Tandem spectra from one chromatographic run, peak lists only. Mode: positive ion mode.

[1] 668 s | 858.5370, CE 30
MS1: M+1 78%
Peak m/z,Relative
123.1903,20.7
162.9556,100.0
799.4724,81.7

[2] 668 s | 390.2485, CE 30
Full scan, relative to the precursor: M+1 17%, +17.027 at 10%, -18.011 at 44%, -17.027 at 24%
Peak m/z,Relative
53.1920,13.5
56.4171,11.5
57.0700,12.8
62.8802,12.6
149.0228,100.0
158.2600,13.8
167.0355,14.3

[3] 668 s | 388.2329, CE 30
Peak m/z,Relative
53.4737,45.9
56.0751,40.0
88.1120,100.0

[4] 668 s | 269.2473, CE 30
Peak m/z,Relative
66.4317,100.0
71.3686,92.2
78.4995,88.3
119.4079,92.5
129.3266,96.5
132.3253,99.0

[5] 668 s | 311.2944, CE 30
Peak m/z,Relative
53.4672,83.5
54.3831,82.0
54.4727,79.3
77.1025,77.1
96.4840,80.1
106.3726,100.0
140.0323,87.8

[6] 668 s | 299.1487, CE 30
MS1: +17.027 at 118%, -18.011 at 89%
Peak m/z,Relative
69.8381,97.1
90.3966,100.0
159.8914,88.6

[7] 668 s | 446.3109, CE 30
Peak m/z,Relative
53.0643,100.0
62.3255,94.4
133.0749,90.8
316.2308,84.9

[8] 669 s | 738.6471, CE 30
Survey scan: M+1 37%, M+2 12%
Peak m/z,Relative
184.0730,100.0

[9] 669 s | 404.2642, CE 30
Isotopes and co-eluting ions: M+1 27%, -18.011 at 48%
Peak m/z,Relative
52.9138,58.5
56.3876,67.7
86.5133,63.4
88.1121,100.0
348.1745,65.6

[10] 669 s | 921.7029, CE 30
Peak m/z,Relative
104.0026,85.9
184.0733,100.0
194.3435,77.6
255.9406,78.8

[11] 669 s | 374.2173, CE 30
Peak m/z,Relative
88.1121,100.0
115.0756,96.8
277.1764,76.6
364.4409,82.5

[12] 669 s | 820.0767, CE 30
Peak m/z,Relative
184.0733,100.0

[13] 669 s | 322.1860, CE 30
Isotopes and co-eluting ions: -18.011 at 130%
Peak m/z,Relative
72.7026,100.0
80.6117,76.8
96.4180,83.7
153.4300,81.2

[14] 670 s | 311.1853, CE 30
Peak m/z,Relative
66.4836,87.8
73.8873,90.5
88.6221,86.5
96.4229,84.8
148.5613,100.0
225.8421,92.0

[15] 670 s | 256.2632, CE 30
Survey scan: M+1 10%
Peak m/z,Relative
52.2272,20.6
56.6900,20.5
66.8054,20.1
109.9506,19.5
241.6740,27.1
256.2637,100.0

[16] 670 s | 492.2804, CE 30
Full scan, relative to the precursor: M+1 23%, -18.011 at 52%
Peak m/z,Relative
93.9421,81.9
97.0652,100.0
102.1278,96.1
178.9279,79.2
381.6891,82.8
401.1319,70.3

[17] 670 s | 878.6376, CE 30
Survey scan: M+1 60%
Peak m/z,Relative
184.0732,100.0
820.5839,6.2

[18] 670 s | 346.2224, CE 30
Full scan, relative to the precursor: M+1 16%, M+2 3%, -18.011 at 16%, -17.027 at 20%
Peak m/z,Relative
78.9619,90.3
227.2587,89.6
288.5986,100.0

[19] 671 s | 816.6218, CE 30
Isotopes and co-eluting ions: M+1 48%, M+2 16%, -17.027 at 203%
Peak m/z,Relative
184.0732,100.0

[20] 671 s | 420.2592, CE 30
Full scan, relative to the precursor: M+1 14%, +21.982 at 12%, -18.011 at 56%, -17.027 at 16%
Peak m/z,Relative
54.5278,91.9
57.8693,93.3
76.8578,100.0

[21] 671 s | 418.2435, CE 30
Peak m/z,Relative
88.1119,100.0
94.0537,64.4
94.8593,67.9
120.8490,81.6
345.2085,77.6
404.3992,59.7

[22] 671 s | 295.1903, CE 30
Peak m/z,Relative
52.3532,91.8
62.7355,97.3
257.3919,100.0

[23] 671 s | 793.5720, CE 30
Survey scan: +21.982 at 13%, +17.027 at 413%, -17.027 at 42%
Peak m/z,Relative
146.9812,15.5
184.0733,100.0
577.5206,74.0
593.0295,14.9
610.4877,29.7

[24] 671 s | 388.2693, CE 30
Peak m/z,Relative
66.2812,33.7
74.0964,41.9
75.5997,39.3
88.1120,100.0
96.1426,30.0
104.5267,34.0
160.2593,33.2
256.3831,32.5
326.6208,33.0

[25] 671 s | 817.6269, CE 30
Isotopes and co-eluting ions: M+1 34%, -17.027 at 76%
Peak m/z,Relative
86.0961,23.3
146.9816,96.5
184.0731,57.0
185.0764,8.9
613.5170,22.7
635.5013,100.0
759.4880,38.5

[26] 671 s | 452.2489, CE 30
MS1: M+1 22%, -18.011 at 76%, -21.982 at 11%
Peak m/z,Relative
89.0594,76.7
129.8905,86.3
155.8125,100.0
297.2114,82.0
425.7749,91.4

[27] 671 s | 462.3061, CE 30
Peak m/z,Relative
77.2783,73.7
88.1125,67.4
90.6385,74.0
174.0066,71.3
275.1620,100.0

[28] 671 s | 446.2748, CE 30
Peak m/z,Relative
57.8412,56.5
88.1122,100.0
102.1277,64.2
145.5584,70.3
313.2924,72.8

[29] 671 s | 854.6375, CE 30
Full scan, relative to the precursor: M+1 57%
Peak m/z,Relative
89.8816,6.4
146.9821,9.9
184.0730,100.0
185.0771,21.0
250.7237,6.0
443.4782,6.2
673.5168,15.9
834.3495,7.3

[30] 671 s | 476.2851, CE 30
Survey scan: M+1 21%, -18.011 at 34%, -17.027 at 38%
Peak m/z,Relative
54.2246,100.0
93.3218,91.2
126.2967,89.8
132.7072,91.6
250.8851,85.4
269.3466,100.0

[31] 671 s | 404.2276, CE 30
Peak m/z,Relative
62.2824,79.4
67.5199,100.0
88.1121,96.5
157.4635,77.7
204.2133,78.7

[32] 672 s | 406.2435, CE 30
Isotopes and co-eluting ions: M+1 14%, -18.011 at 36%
Peak m/z,Relative
97.0643,99.1
98.9553,98.3
179.1922,100.0

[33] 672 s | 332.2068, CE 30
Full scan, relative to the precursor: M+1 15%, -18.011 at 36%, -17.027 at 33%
Peak m/z,Relative
55.8646,89.0
57.8967,81.2
163.0450,94.3
167.1067,100.0

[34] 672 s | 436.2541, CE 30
Peak m/z,Relative
62.0730,26.9
82.0700,26.7
83.0467,29.6
141.1076,27.5
149.0235,100.0

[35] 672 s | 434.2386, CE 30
Peak m/z,Relative
55.6745,95.6
58.8219,93.6
81.2894,83.1
282.1399,94.1
381.8886,100.0

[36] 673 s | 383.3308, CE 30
Peak m/z,Relative
60.8251,25.1
83.9983,26.2
118.7291,22.7
167.3178,25.2
208.7997,25.3
328.5975,23.3
383.3312,100.0

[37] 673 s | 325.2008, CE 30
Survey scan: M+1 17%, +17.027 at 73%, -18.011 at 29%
Peak m/z,Relative
54.8644,97.8
57.8321,100.0
60.3062,74.7
113.3073,89.4
176.9525,84.6

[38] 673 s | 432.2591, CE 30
Peak m/z,Relative
88.1119,100.0
111.7148,46.8
123.0801,52.0
129.4747,52.0
159.0648,46.4

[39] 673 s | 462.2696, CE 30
Peak m/z,Relative
273.2368,100.0
369.5711,93.1
408.8044,87.7

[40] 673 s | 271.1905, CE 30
Peak m/z,Relative
58.9345,79.6
67.0515,94.1
75.9691,79.9
95.1329,88.8
147.1551,73.3
151.9825,80.1
179.8890,73.8
222.7668,80.5
229.1339,77.0
229.2639,74.5
238.8108,100.0
249.8485,75.7
263.7045,80.9
271.1876,81.6

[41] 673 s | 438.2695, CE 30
Peak m/z,Relative
65.9408,89.5
93.9156,100.0
143.9985,85.0
268.2358,92.9
435.4465,89.4

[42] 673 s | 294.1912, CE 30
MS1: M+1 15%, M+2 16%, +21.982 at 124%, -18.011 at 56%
Peak m/z,Relative
52.9144,92.5
62.9548,90.0
64.0450,91.2
80.0557,97.7
86.9903,98.1
92.1132,96.6
121.1533,96.9
126.8778,96.2
178.0242,96.1
180.1226,91.8
213.1534,100.0
218.2045,91.2
224.1888,91.5
227.2852,96.0

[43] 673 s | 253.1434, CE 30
Peak m/z,Relative
51.6114,97.0
52.3047,98.3
58.7102,100.0

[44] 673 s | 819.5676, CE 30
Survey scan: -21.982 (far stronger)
Peak m/z,Relative
86.0963,6.5
146.9816,15.6
184.0731,100.0
614.5215,4.2
636.5032,15.3
760.4954,6.3
819.5699,4.2

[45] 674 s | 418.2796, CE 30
Peak m/z,Relative
69.9001,85.6
129.9976,100.0
165.0905,77.9
337.9277,89.3
386.2950,97.0
388.7169,80.8

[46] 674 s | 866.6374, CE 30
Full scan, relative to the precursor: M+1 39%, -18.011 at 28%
Peak m/z,Relative
184.0728,100.0
450.5912,25.5

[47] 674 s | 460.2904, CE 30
Peak m/z,Relative
56.6589,84.4
60.7068,84.9
71.8040,89.6
83.6335,90.2
99.0438,90.8
109.2652,91.6
159.0654,90.1
165.9215,100.0
167.7679,90.4
396.6474,90.7

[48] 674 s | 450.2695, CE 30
Peak m/z,Relative
102.5276,93.8
263.7140,100.0

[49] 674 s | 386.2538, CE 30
Peak m/z,Relative
54.0231,74.2
76.9293,82.8
88.1120,100.0
245.3030,74.7
321.1373,81.4
370.7197,72.5

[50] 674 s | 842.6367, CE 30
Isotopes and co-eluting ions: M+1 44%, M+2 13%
Peak m/z,Relative
146.9819,19.7
184.0730,100.0
637.5250,4.2
659.5002,37.5
660.4990,4.6
783.4974,9.0
784.5934,5.6

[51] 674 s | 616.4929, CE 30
Peak m/z,Relative
69.6604,88.7
118.4101,87.4
149.1576,87.2
234.9317,93.2
285.6364,89.0
344.0880,100.0

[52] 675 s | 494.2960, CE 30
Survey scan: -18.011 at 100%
Peak m/z,Relative
104.9484,88.6
163.0068,100.0
337.8495,85.4
420.1463,86.9
460.8289,88.7
468.5035,81.6

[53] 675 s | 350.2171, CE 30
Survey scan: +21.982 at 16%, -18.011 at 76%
Peak m/z,Relative
53.1450,93.7
62.0313,97.5
67.7830,100.0
76.9919,81.8

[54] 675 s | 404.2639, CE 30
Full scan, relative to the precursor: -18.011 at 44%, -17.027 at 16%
Peak m/z,Relative
50.4638,99.2
56.1519,89.0
57.4340,100.0
60.3176,98.1
63.8471,96.6
250.5234,93.3

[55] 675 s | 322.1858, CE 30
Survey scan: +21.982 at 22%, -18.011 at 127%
Peak m/z,Relative
73.5948,100.0
114.6583,95.8
253.2153,97.3

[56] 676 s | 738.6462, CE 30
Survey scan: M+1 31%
Peak m/z,Relative
184.0731,100.0
253.3061,7.8
415.8629,9.5
432.4303,9.8
449.7774,9.0

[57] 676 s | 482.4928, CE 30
Peak m/z,Relative
65.8941,32.7
89.0595,100.0
93.0153,39.4
106.0973,37.7
133.0861,78.2
210.9373,38.2
283.1745,47.7
482.4892,67.5

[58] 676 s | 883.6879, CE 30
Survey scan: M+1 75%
Peak m/z,Relative
121.1398,70.7
184.0721,100.0
325.6931,70.0
823.5451,93.6

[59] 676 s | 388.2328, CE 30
Peak m/z,Relative
50.3699,66.8
59.7204,57.3
88.1120,100.0
133.1909,64.1
142.6514,58.4
147.3285,55.2
285.8785,86.2

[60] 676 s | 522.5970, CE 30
Peak m/z,Relative
88.1113,11.5
474.3011,10.3
476.4866,11.5
522.5973,100.0

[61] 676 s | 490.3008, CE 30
Peak m/z,Relative
71.8981,100.0
83.9029,86.3
88.1118,94.8
190.9183,84.9

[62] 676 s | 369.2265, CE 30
Peak m/z,Relative
50.8783,95.0
69.4775,96.5
71.2552,100.0
108.5087,98.3
275.1503,99.5
311.2865,97.5

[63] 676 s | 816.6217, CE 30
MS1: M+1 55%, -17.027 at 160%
Peak m/z,Relative
184.0731,100.0
758.5673,8.1

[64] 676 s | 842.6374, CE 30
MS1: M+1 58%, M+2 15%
Peak m/z,Relative
146.9820,6.1
184.0731,100.0
185.0758,9.5
660.5087,9.8

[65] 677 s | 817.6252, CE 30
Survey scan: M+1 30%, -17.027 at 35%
Peak m/z,Relative
86.0963,29.4
146.9817,65.5
184.0732,100.0
185.0772,11.9
613.5218,22.8
635.5015,89.9
645.7938,5.4
759.4870,30.1

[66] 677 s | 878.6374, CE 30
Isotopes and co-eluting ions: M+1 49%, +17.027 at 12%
Peak m/z,Relative
112.4382,13.0
118.3614,12.1
184.0730,100.0
334.4013,9.9
627.2924,10.9

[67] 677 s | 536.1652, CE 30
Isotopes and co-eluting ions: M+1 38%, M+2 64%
Peak m/z,Relative
57.8877,19.0
59.1801,22.5
69.4790,21.8
149.0449,36.0
165.7071,22.0
281.0510,61.4
299.0610,100.0

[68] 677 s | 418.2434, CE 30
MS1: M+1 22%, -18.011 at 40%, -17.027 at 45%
Peak m/z,Relative
52.4070,90.2
66.7577,97.8
67.9384,100.0
120.1471,90.7
141.7210,93.8
185.7322,88.4

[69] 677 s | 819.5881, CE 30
Peak m/z,Relative
86.0962,6.5
146.9815,10.9
184.0731,100.0
636.5037,12.2
760.4949,4.5

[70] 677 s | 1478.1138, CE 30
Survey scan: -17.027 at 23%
Peak m/z,Relative
184.0730,100.0
185.0767,5.1
587.5060,6.1
758.5748,4.4

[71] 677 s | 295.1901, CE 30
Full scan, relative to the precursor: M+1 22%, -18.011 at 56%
Peak m/z,Relative
57.9905,86.4
64.8646,90.5
70.5468,100.0
109.1010,93.0

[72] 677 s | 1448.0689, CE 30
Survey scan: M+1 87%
Peak m/z,Relative
184.0730,100.0
193.8712,5.3
758.5720,14.1

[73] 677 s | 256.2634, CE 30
Peak m/z,Relative
53.8377,23.2
61.2394,31.2
64.8115,23.6
78.1543,23.2
87.1692,23.2
135.5379,25.0
145.5060,22.8
208.9526,28.2
256.2635,100.0

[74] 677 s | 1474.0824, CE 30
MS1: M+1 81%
Peak m/z,Relative
184.0731,100.0
784.5829,10.1

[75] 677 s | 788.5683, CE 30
Peak m/z,Relative
86.0963,7.3
184.0521,4.8
184.0730,100.0
185.0765,39.3
186.0775,38.3
187.0811,8.6

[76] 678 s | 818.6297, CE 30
Peak m/z,Relative
86.0963,22.7
146.9815,91.2
184.0734,27.6
491.2527,5.1
613.5168,26.3
635.5004,100.0
636.4981,16.8
759.4922,41.8
760.4899,7.1

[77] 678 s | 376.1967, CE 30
Peak m/z,Relative
71.8515,74.8
84.3528,100.0
120.6164,85.3
149.6728,78.7
186.7735,78.5
234.2404,81.6

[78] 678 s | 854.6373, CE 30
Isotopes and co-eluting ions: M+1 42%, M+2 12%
Peak m/z,Relative
105.4383,4.2
148.6138,4.0
184.0730,100.0
796.5858,6.1

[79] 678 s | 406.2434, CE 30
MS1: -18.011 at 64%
Peak m/z,Relative
53.9053,100.0
206.1754,74.0
248.9924,86.4
275.7168,88.1

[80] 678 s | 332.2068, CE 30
Peak m/z,Relative
69.9893,99.3
79.0224,100.0
104.0574,87.5
144.2458,87.0

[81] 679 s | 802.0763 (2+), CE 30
Peak m/z,Relative
184.0733,100.0
194.7609,11.6
241.9305,9.5
270.0453,10.3
386.1362,9.5
603.5334,48.9
687.1782,12.2
1522.7670,12.1

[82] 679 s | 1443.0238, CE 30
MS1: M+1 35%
Peak m/z,Relative
298.2007,44.2
327.2893,42.8
406.9161,41.9
546.7213,38.5
549.4866,100.0
550.4907,72.9
611.5046,94.6
612.5096,80.8
1424.4260,62.9

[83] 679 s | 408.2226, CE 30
Peak m/z,Relative
58.4577,94.8
62.5310,84.6
67.8755,78.3
100.1622,100.0
209.8956,80.7

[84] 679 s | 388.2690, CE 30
Peak m/z,Relative
76.1076,77.2
88.1122,84.6
102.9787,86.8
172.0309,100.0
219.7999,88.0
271.7482,84.4

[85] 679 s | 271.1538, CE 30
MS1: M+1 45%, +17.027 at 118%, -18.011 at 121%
Peak m/z,Relative
124.1825,90.9
124.7505,92.5
240.2038,100.0

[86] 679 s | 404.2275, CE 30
Peak m/z,Relative
51.3128,85.8
74.6841,95.9
81.2412,91.6
88.1125,100.0

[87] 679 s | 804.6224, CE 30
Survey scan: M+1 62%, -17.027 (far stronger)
Peak m/z,Relative
184.0732,100.0
502.3330,7.2
505.3626,6.1
599.6876,5.7
746.5587,8.0

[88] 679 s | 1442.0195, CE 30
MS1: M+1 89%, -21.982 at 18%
Peak m/z,Relative
327.2911,28.5
387.1108,17.6
403.0884,16.5
549.4860,100.0
611.5056,78.6
788.8583,20.1
1274.8239,19.3

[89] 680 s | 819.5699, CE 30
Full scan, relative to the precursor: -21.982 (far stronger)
Peak m/z,Relative
86.0961,5.5
146.9817,9.2
184.0730,100.0
636.5025,7.3

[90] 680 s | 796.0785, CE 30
Peak m/z,Relative
184.0733,100.0

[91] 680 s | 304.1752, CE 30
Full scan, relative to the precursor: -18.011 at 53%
Peak m/z,Relative
57.0448,83.2
71.3619,88.6
85.2200,87.1
118.7417,94.1
124.6833,95.6
131.8277,100.0
132.6820,92.0
171.7262,88.2
263.9780,96.1

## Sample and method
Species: Caenorhabditis elegans
Instrument: Thermo Orbitrap ID-X Tribrid
Material: whole worms (day 1 adults)
Medium: NGM plates with OP50, 51 mM NaCl
Time: day 1 adult
Method: positive mode lipidomics, C18
Genotype: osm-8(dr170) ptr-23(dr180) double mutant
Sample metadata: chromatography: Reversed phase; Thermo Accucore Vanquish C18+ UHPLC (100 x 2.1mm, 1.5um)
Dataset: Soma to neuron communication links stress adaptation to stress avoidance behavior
